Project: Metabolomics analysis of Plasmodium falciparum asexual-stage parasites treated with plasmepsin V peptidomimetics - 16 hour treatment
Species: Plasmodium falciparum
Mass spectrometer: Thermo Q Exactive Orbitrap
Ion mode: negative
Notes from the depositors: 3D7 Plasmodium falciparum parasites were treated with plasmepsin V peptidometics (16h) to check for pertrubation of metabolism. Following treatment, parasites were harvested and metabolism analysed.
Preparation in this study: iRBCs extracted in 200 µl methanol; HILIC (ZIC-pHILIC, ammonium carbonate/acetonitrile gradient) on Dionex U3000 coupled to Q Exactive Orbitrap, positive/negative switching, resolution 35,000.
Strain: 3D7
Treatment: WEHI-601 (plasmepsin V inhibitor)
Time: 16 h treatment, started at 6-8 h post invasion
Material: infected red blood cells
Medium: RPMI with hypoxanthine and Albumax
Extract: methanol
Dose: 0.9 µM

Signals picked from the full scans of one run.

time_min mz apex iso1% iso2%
2.47 109.004 4.6e5 - -
3.54 487.306 9.7e5 28 37
3.54 678.503 6.0e5 - -
3.56 740.502 6.6e5 31 -
3.57 796.516 9.8e5 - -
3.57 721.482 6.4e5 64 -
3.57 332.174 4.1e5 46 -
3.59 771.520 1.8e6 - -
3.59 360.238 1.1e6 28 -
3.59 769.505 9.3e5 56 -
3.59 797.529 9.0e5 59 -
3.59 90.058 8.4e5 - -
3.59 917.498 6.6e5 61 -
3.59 713.475 6.0e5 - -
3.59 596.472 4.3e5 - -
3.59 823.551 3.7e5 - -
3.60 747.520 4.0e6 52 25
3.60 465.305 2.6e6 - -
3.60 822.532 4.6e5 - -
3.60 523.877 4.1e5 - -
3.60 707.503 4.0e5 - -
3.60 622.489 3.8e5 - -
3.60 390.746 3.6e5 - -
3.62 832.513 6.1e6 62 -
3.62 773.536 3.4e6 59 -
3.62 775.550 2.8e6 45 -
3.62 856.513 1.7e6 - -
3.62 745.505 1.3e6 51 -
3.62 830.499 1.1e6 59 -
3.62 695.468 1.1e6 49 -
3.62 406.269 1.1e6 42 -
3.62 795.520 1.0e6 - -
3.62 854.497 8.0e5 59 -
3.62 346.222 4.2e5 - -
3.62 87.394 4.1e5 - -
3.63 838.561 9.1e6 42 14
3.63 417.768 4.0e6 42 -
3.63 673.483 3.4e6 42 -
3.63 416.761 3.0e6 54 -
3.63 784.516 2.8e6 44 -
